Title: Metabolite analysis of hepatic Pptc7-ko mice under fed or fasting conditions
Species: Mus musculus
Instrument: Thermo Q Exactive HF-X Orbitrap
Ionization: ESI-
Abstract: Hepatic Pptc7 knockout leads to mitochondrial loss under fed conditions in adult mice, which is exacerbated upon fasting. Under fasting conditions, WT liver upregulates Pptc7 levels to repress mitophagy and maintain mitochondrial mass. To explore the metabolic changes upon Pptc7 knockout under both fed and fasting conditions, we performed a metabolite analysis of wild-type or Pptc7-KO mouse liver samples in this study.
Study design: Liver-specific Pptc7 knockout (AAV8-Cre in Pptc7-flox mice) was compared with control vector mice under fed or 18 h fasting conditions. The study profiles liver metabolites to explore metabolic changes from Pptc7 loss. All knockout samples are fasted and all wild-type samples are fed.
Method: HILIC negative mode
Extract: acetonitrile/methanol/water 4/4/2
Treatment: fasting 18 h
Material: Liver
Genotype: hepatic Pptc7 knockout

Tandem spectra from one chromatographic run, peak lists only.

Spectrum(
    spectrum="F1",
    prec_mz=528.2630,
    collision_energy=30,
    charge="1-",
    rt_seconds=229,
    msms=[(51.9739, 39), (54.0002, 43), (70.9149, 34), (121.1140, 43), (122.9747, 58), (155.8122, 43), (226.8925, 100), (300.0296, 44), (313.7199, 46), (324.2243, 44), (333.7495, 48), (413.8229, 53)]
)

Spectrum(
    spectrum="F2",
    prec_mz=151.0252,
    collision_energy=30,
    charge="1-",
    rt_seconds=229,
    msms=[(108.0193, 13), (151.0253, 100)]
)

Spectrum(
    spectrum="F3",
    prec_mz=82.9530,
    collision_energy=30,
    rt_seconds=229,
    msms=[(66.9581, 4), (82.9531, 100)]
)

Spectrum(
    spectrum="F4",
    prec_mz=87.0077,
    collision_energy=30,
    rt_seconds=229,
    msms=[(53.9329, 3), (59.0127, 5), (87.0077, 100)]
)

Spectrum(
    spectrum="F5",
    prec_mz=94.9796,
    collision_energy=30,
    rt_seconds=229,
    msms=[(76.9689, 100), (79.9563, 10), (94.9797, 73)]
)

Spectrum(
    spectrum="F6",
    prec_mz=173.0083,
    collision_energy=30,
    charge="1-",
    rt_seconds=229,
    msms=[(154.9465, 100)]
)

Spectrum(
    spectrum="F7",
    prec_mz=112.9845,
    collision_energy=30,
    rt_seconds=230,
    msms=[(68.9947, 100), (112.9845, 6)]
)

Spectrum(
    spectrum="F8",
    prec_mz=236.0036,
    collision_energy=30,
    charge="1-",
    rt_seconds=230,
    msms=[(61.9872, 38), (151.0252, 100)]
)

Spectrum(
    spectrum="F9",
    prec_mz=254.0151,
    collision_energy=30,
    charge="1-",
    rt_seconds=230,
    msms=[(61.9872, 100), (172.0970, 4)]
)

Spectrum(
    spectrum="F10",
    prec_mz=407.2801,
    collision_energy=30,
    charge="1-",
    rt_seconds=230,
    msms=[(59.0127, 4), (137.0347, 11), (151.0252, 100), (232.9243, 8), (407.2800, 100)]
)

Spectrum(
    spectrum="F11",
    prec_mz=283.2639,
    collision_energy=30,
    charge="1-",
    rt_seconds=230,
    msms=[(282.9553, 1), (283.1106, 2), (283.2640, 100)]
)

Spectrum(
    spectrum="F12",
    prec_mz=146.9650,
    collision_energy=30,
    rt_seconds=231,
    msms=[(61.9872, 100)]
)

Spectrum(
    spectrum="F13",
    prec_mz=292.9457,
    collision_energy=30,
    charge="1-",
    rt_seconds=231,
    msms=[(232.9243, 17), (274.8807, 100)]
)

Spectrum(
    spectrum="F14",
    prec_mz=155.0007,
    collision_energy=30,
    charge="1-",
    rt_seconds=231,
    msms=[(59.0127, 100)]
)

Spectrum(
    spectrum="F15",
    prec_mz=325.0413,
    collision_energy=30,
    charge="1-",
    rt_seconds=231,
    msms=[(151.0252, 100)]
)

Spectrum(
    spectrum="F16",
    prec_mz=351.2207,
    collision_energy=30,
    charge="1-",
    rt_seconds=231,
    msms=[(137.0345, 16), (255.2327, 100), (269.2115, 5), (269.2479, 7), (273.1948, 10), (274.8805, 8), (292.8910, 8), (332.8452, 10), (351.2170, 48)]
)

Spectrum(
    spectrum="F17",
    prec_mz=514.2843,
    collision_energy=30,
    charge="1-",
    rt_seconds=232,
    msms=[(514.2843, 100)]
)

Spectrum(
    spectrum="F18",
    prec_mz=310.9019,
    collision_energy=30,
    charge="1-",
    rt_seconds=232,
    msms=[(274.8808, 100), (292.8913, 59)]
)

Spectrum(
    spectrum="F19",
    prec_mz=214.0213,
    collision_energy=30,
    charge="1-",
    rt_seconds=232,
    msms=[(61.9873, 100), (151.0253, 63)]
)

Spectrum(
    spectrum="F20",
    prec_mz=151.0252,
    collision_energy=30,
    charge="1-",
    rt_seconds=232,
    msms=[(108.0193, 13), (151.0252, 100)]
)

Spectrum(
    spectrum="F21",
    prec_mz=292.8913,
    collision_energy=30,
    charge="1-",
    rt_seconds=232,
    msms=[(232.9243, 16), (274.8808, 100), (292.8913, 24)]
)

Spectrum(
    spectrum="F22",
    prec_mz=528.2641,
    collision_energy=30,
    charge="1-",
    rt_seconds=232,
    msms=[(50.9933, 68), (67.9662, 71), (69.0651, 69), (146.9649, 77), (155.9618, 74), (179.8774, 86), (188.1018, 89), (211.1605, 75), (212.1381, 88), (255.9151, 74), (292.8055, 85), (317.2322, 77), (377.0454, 82), (413.8257, 100), (451.7775, 74)]
)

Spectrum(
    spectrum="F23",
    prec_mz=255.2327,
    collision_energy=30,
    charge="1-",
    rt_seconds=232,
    msms=[(61.9873, 3), (154.9465, 10), (172.9572, 10), (173.0072, 1), (176.9282, 1), (194.9391, 2), (236.8959, 1), (255.2328, 100)]
)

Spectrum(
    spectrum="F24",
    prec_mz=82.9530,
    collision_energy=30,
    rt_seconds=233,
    msms=[(66.9581, 4), (82.9531, 100)]
)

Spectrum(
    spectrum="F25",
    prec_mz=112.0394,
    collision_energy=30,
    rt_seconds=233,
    msms=[(59.0127, 35), (68.9947, 100), (112.0395, 46)]
)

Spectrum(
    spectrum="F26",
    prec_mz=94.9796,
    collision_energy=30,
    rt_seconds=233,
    msms=[(76.9690, 100), (79.9563, 10), (94.9797, 74)]
)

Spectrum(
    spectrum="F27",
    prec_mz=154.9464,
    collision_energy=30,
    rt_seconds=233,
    msms=[(59.0127, 100), (154.9465, 21)]
)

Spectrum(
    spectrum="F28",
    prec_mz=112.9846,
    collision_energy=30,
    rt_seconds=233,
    msms=[(68.9946, 100), (112.9845, 8)]
)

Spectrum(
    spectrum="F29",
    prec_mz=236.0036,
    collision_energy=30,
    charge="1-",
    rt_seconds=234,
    msms=[(61.9872, 39), (151.0252, 100)]
)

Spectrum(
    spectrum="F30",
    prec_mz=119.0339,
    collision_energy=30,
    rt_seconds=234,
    msms=[(59.0127, 28), (79.9563, 100)]
)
